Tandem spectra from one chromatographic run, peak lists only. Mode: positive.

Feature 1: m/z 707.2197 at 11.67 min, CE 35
Major: 365.122. Minor: 366.228.

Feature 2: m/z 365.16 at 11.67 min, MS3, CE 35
Major: 203.003; 305.211; 347.106. Minor: 142.997; 185.017; 245.170; 275.205; 335.193.

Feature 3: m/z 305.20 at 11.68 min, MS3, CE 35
Major: 74.990; 245.209.

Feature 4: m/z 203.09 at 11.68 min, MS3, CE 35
Major: 79.745; 142.976; 185.207.

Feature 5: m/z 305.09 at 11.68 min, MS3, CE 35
Major: 142.905; 245.176; 275.105; 287.226.

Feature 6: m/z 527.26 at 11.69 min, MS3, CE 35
Major: 235.742.

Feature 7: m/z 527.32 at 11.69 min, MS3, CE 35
Major: 305.170; 347.132; 365.201; 467.256; 509.288. Minor: 203.175; 257.087; 275.347; 288.270; 407.357; 479.434.

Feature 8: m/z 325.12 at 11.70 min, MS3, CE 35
Major: 162.818; 240.983; 269.890; 271.025; 288.971. Minor: 144.835; 246.600.

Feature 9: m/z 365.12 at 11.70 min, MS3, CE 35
Major: 203.088; 305.136; 347.208. Minor: 184.888; 245.097.

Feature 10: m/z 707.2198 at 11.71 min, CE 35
Major: 365.173.

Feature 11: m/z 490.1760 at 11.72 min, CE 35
Major: 148.020; 365.175. Minor: 472.224.

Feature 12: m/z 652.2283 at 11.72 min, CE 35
Major: 324.893; 486.831; 527.259. Minor: 271.039; 273.898; 288.927; 483.411; 634.167.

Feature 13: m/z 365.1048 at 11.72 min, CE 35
Major: 203.022; 305.206; 347.218. Minor: 184.955; 245.185; 274.994.

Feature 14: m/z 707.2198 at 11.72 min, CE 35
Major: 365.151. Minor: 347.225; 366.258.

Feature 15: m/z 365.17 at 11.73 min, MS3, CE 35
Major: 202.999; 305.183; 347.103. Minor: 169.122; 185.035; 245.118; 275.119; 316.907; 335.131.

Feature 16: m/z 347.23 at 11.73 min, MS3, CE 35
Major: 185.228; 202.292; 203.104; 245.002; 317.145.

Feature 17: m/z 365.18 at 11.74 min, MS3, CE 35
Major: 203.064; 305.046; 347.168. Minor: 185.045; 275.353; 305.679.

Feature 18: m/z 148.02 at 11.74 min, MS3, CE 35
Major: 102.001; 130.013. Minor: 83.793; 130.838.

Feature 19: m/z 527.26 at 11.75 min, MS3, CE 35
Major: 305.039; 347.126; 365.271; 467.359; 509.315. Minor: 184.941; 479.265.

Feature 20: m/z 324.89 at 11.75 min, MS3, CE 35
Major: 109.034; 162.980; 184.739; 204.612; 271.001.

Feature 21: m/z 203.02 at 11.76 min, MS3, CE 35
Major: 127.732.

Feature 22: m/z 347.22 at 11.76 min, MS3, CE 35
Major: 184.955; 203.123; 317.208. Minor: 280.535; 329.220.

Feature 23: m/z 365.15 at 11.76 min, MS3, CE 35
Major: 203.070; 305.119; 347.215. Minor: 245.046; 306.192; 348.033.

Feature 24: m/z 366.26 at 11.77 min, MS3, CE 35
Major: 99.912; 203.973; 306.388; 348.336.

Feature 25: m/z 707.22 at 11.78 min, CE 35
Major: 365.163. Minor: 347.240.

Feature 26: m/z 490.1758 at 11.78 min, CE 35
Major: 147.941; 365.221.

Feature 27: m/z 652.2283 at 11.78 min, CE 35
Major: 288.931; 325.074; 486.819; 504.684; 527.320; 634.093. Minor: 247.054; 259.106; 271.057; 306.994; 310.146; 323.682; 365.267; 415.321; 419.914; 472.262; 489.773; 505.365.

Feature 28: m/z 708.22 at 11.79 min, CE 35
Major: 365.154. Minor: 347.338; 366.253.

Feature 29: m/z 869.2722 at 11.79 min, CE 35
Major: 435.713; 507.409; 545.297; 628.932; 636.479; 671.669; 706.438; 707.345; 810.508.

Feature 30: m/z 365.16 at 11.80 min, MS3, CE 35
Major: 203.093; 305.103; 347.122. Minor: 184.968; 245.209; 274.947; 317.188; 335.120.

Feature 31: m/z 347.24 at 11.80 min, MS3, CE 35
Major: 203.109; 317.211. Minor: 296.166.

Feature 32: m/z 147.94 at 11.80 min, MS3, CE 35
Major: 101.967; 129.983. Minor: 83.846.

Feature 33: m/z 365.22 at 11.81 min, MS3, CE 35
Major: 203.076; 305.148; 347.165. Minor: 184.880; 275.086; 317.099.

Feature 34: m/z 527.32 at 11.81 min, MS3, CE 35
Major: 347.300; 365.173; 467.380; 509.308. Minor: 200.723; 264.454; 400.292; 479.203.

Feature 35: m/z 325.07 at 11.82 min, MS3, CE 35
Major: 126.586; 144.686; 162.874; 194.591; 270.870; 289.157; 306.488.

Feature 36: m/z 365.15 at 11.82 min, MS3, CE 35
Major: 202.994; 305.183; 347.090. Minor: 184.949; 275.040; 335.035.

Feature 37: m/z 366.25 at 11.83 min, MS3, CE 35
Major: 203.489; 251.911; 306.167; 348.240. Minor: 186.023.

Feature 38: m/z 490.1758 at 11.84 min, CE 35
Major: 148.018; 365.278.

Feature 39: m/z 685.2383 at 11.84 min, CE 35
Major: 324.933; 342.783; 648.628; 666.998. Minor: 487.282; 505.027; 522.264; 649.289.

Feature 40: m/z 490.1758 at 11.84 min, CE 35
Major: 148.013; 148.989; 245.208; 366.096. Minor: 378.310; 431.390; 473.463.

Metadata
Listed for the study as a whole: food metagenome, blank sample
MS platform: LTQ-FT (Thermo Fisher Scientific)
Run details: organism: food metagenome; food: Pork sausage Vienna
Study: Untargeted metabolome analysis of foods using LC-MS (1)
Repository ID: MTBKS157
